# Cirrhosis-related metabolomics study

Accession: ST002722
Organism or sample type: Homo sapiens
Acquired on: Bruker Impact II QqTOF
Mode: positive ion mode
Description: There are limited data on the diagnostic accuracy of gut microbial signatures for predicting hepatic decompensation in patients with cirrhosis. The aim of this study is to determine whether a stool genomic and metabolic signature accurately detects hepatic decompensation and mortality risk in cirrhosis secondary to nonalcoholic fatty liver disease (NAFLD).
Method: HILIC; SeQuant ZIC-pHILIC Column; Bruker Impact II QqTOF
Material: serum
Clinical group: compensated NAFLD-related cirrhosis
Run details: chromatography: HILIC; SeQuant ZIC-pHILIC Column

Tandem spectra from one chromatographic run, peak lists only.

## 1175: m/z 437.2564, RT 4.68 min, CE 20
98.984   411
155.010   1000
245.227   248
263.236   249
265.254   258
337.278   486
339.289   569
419.255   457

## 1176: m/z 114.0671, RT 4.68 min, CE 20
114.067   1000

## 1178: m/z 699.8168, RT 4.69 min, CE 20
87.043   271
89.060   954
103.075   330
133.086   599
147.100   491
184.074   1000
191.126   235

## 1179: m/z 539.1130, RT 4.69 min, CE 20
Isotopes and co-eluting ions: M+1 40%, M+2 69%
104.107   82
184.073   61
539.112   1000

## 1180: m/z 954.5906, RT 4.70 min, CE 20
496.340   1000
497.343   286
498.351   57
510.354   24
520.339   70
522.355   178
523.356   60
524.370   231
525.377   47

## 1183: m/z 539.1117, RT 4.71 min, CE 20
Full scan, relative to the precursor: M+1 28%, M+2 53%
104.107   73
539.113   1000

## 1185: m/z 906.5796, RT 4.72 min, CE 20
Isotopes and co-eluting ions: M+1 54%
89.060   12
496.341   1000
497.344   293
498.348   53

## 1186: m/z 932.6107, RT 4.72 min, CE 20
496.340   1000
497.344   328
498.346   68
520.343   20
521.342   12
522.355   95
523.361   30
524.373   207
525.375   62

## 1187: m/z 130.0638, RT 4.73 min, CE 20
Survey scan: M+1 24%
86.097   1000
130.064   807

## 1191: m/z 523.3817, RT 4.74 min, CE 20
86.096   34
104.107   778
105.111   49
125.000   10
184.073   1000
185.077   85
186.078   10
258.109   19
341.305   12
504.343   17
506.359   52
507.362   20
520.340   11
521.345   40

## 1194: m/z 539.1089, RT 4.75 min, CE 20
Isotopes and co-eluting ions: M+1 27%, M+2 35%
538.126   52
538.389   42
539.111   1000

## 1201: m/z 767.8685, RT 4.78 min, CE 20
89.060   1000
101.096   235
103.075   567
133.086   515
145.122   245
147.101   376
191.126   268

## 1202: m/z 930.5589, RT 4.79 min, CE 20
494.328   10
496.341   1000
497.344   320
498.351   45
520.338   26
522.356   77
523.361   20
524.371   163
525.377   26

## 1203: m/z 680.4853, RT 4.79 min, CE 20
89.059   924
103.075   485
133.085   850
177.111   339
607.390   293
663.453   1000
664.458   682

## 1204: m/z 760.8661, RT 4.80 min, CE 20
89.060   1000
103.075   573
129.091   220
133.087   618
147.101   351
159.138   209
184.073   461
191.127   323
758.565   290

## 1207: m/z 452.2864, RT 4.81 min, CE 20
67.055   59
81.070   151
95.086   168
97.102   58
98.984   274
109.101   108
121.101   73
123.117   64
149.133   97
155.010   939
173.020   190
245.225   103
263.235   414
264.241   115
265.252   163
337.273   1000
338.277   284
339.289   766
340.293   148
341.304   74
414.301   232
415.305   97
417.240   729
418.243   172
419.255   675
420.260   156
421.267   62
432.310   86

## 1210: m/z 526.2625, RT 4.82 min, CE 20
86.097   31
104.107   557
105.111   44
184.073   677
185.077   45
258.110   12
287.200   12
341.303   10
463.234   24
506.362   42
507.364   26
523.360   33
524.371   1000

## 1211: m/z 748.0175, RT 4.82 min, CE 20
89.060   1000
101.060   225
101.097   221
103.076   334
133.086   665
147.102   364
177.112   246
191.127   214
205.143   188

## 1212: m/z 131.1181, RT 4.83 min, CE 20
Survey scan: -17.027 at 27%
86.096   1000

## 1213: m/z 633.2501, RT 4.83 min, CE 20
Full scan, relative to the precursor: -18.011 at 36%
89.060   251
133.085   323
633.254   1000

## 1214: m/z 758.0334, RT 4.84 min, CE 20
73.028   205
89.059   1000
103.075   477
133.086   571
147.102   489
177.112   282
184.071   206
191.127   375

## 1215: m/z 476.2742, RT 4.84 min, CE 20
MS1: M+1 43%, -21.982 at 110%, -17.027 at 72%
98.985   777
104.108   348
119.086   273
155.010   496
173.020   572
203.180   299
269.226   631
283.189   314
287.238   856
361.274   1000
362.279   275
363.287   565
441.244   389
459.255   540
460.189   280

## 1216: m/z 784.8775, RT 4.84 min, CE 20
85.064   165
87.043   276
87.081   178
89.060   1000
103.075   363
133.086   576
147.101   337
177.111   195
184.072   185
205.142   198

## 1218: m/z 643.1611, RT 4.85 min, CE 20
89.060   49
133.086   31
643.159   1000

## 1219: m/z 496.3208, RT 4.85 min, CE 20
86.096   31
104.107   649
105.111   36
125.000   12
184.073   1000
185.077   67
258.110   16
313.273   17
478.329   53
479.333   16

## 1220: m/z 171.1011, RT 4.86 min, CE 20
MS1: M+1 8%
97.102   1000

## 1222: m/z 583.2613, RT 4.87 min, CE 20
153.066   28
155.010   48
295.108   79
297.123   113
298.128   37
341.306   54
566.327   23
581.240   104
583.256   1000

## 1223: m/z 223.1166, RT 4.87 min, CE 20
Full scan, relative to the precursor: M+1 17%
103.038   1000

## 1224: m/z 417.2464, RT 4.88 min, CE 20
155.010   1000
171.138   607

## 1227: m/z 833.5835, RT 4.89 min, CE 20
87.080   365
89.059   1000
103.075   671
133.085   682
147.103   442
191.126   396
496.341   406
524.370   557

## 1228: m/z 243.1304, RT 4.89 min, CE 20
86.097   1000

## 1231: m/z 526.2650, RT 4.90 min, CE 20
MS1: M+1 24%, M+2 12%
86.097   33
104.107   530
105.111   36
184.073   656
185.077   57
186.078   13
258.109   16
287.202   25
341.307   10
414.304   13
463.234   61
464.240   14
506.359   48
507.366   13
523.358   37
524.372   1000

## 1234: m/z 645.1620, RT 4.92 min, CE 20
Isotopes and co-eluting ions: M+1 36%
89.060   63
642.156   321
643.160   1000
645.161   499

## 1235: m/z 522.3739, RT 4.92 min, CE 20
86.097   36
104.107   814
105.111   44
124.999   14
184.073   1000
185.077   57
258.110   19
287.199   12
341.305   12
463.233   27
504.349   26
506.359   55
507.366   18
520.339   126

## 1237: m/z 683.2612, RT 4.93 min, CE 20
87.080   297
89.060   1000
101.096   245
103.075   572
133.086   745
147.101   297
153.065   406
333.146   341
529.210   403
663.452   591
664.459   551
683.260   532

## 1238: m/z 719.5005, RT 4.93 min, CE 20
89.060   1000
101.060   167
101.096   174
103.076   372
133.086   646
147.101   351
177.113   170
205.142   153

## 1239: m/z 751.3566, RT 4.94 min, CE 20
73.065   249
87.080   226
89.060   1000
101.097   241
103.076   425
133.086   750
147.102   382
177.112   362
191.127   215
235.156   226

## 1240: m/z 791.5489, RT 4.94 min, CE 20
87.043   275
87.081   295
89.060   1000
103.076   484
133.085   836
147.102   601
191.127   245
496.341   568
643.164   594

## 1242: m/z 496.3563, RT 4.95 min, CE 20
86.096   34
104.107   642
105.111   36
125.000   12
184.073   1000
185.076   60
258.110   16
313.273   16
478.330   52
479.334   16

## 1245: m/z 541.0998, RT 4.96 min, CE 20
104.107   28
184.072   64
539.111   1000
